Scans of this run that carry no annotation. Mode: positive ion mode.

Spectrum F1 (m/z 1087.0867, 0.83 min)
strong (>30%): 922.0087 923.0117
medium (5-30%): 166.0865 167.0931 211.1053 382.1881 693.1117 921.8801 923.2145 924.0079

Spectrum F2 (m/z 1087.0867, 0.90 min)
strong (>30%): 922.0110
medium (5-30%): 120.0813 166.0882 225.1191 226.0357 588.6138 622.3327 921.8430 923.0107 924.0356

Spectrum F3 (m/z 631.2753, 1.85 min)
strong (>30%): 166.0518 199.1057 263.1050
medium (5-30%): 183.1103 240.1399 264.1090 444.0740 466.2387 567.2759 631.2708

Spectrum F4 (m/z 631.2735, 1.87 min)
strong (>30%): 263.1066
medium (5-30%): 134.8846 166.0544 167.0534 199.1033 222.1217 244.1279 264.1039 271.1189 631.2690

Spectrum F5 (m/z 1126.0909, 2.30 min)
strong (>30%): 188.0698 205.0966 922.0107
medium (5-30%): 130.0615 203.0546 204.0560 206.0976 530.0036 566.2307 747.6031

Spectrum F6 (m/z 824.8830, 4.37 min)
strong (>30%): 229.1560 230.1154 230.1607 244.1291 344.1781 440.2478 491.1771 492.1865 562.2154 563.2169

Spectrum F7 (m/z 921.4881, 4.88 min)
strong (>30%): 227.1077 245.1145 344.1783 453.2448 455.2700 584.3298 819.8994
medium (5-30%): 463.7586 579.3858 853.3682

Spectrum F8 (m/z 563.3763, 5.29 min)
strong (>30%): 563.3752
medium (5-30%): 205.0123 229.1099 301.0679 338.1332 343.1966 382.0135 409.3089 452.6994 547.3423

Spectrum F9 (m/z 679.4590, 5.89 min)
strong (>30%): 679.4580
medium (5-30%): 153.0093 182.1326 482.9830 490.9494 512.2025 546.0502 548.9713 618.4220 620.8566

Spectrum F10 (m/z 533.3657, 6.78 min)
strong (>30%): 533.3632
medium (5-30%): 107.9380 191.1649 204.8529 346.9892 401.1418 411.1936 447.2554 517.5568 527.2618

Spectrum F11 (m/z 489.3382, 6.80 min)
strong (>30%): 489.3377
medium (5-30%): 142.0230 191.0138 232.9654 233.0443 263.0428 285.9208 298.0126 315.0053 376.2576

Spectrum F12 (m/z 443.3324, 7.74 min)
strong (>30%): 443.3334
medium (5-30%): 176.0750 176.1119 207.1239 225.0746 234.0164 264.9743 300.8850 329.0094 418.8596

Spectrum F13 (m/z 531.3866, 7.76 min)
strong (>30%): 531.3873
medium (5-30%): 179.0631 194.8380 217.0827 228.1181 247.9889 327.7236 359.0342 429.6819 437.2018

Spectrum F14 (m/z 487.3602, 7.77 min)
strong (>30%): 487.3596
medium (5-30%): 164.9380 195.0212 196.8578 227.2212 233.0656 245.8927 255.0285 275.0777 310.0224

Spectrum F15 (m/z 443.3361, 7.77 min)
strong (>30%): 443.3335
medium (5-30%): 111.0645 157.0861 176.0672 206.9467 209.0626 225.0778 236.1592 261.1666 283.2583

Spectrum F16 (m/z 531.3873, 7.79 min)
strong (>30%): 531.3860
medium (5-30%): 117.0964 175.0322 218.0447 286.9104 290.9517 347.9902 371.1587 516.7302 521.9763

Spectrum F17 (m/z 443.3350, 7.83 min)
strong (>30%): 443.3353
medium (5-30%): 117.9561 164.9241 199.1263 199.9828 227.1433 240.1473 242.8752 279.1475 311.1540

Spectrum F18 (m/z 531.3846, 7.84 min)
strong (>30%): 531.3842
medium (5-30%): 142.9390 148.0027 276.8147 328.0151 380.0695 435.1757 507.0911 511.3437 529.3181

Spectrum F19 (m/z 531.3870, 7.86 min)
strong (>30%): 531.3831
medium (5-30%): 84.0856 95.1110 135.0002 145.0957 248.0108 349.7833 442.2207 516.9015 529.5515

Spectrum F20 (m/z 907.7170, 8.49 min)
strong (>30%): 465.3535 466.3621
medium (5-30%): 323.1767 349.2894 403.6507 443.3716 465.4065 492.9740 577.2237 776.5132

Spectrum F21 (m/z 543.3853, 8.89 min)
strong (>30%): 311.2909 543.3837
medium (5-30%): 99.0458 99.0854 248.1486 256.2564 312.3053 367.3423 371.9593 541.5345

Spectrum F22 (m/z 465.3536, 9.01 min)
strong (>30%): 465.3536
medium (5-30%): 75.0577 164.9378 353.2319
weak (<5%): 161.0195 188.1015 237.9924 349.8200 457.4358 463.3519

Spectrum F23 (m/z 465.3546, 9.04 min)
strong (>30%): 465.3535
medium (5-30%): 91.0548 133.0875 177.0048 221.0636 228.1721 250.1378 353.2272 420.9618 463.3176

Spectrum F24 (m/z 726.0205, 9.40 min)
strong (>30%): 175.1329 186.1245 685.4333 686.4336
medium (5-30%): 117.0885 118.0901 178.1201 198.1094 291.2185 687.4365

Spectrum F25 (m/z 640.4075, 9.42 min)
strong (>30%): 640.4058
medium (5-30%): 87.0486 157.1212 245.1205 261.2151 263.1754 284.8064 391.3054 625.4378 637.4163

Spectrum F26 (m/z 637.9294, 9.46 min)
strong (>30%): 87.0431 117.0898 145.0861 200.1229 203.1260 223.1524 229.1456 271.1946 286.8194 603.3585

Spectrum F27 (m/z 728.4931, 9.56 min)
strong (>30%): 685.4338 686.4368
medium (5-30%): 175.1372 226.9964 325.2881 591.5391 687.4379 688.4401 703.4605 728.4925

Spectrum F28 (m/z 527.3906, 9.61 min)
strong (>30%): 527.3914
medium (5-30%): 184.8920 185.8887 240.8652 253.8770 272.1442 391.3398 487.8483 524.3666 525.3229

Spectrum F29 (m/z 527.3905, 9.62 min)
strong (>30%): 527.3895
medium (5-30%): 149.0249 184.8878 193.1324 197.0752 211.9235 243.1105 255.2347 319.2001 525.3325

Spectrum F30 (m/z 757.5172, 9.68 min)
strong (>30%): 117.0909 184.0712 755.0304 757.5138
medium (5-30%): 87.0628 175.1283 185.0849 186.1254 273.1819 565.5161

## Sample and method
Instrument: maXis
Sample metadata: run type: blank
Title: CF Strains Todd Hewitt Agar
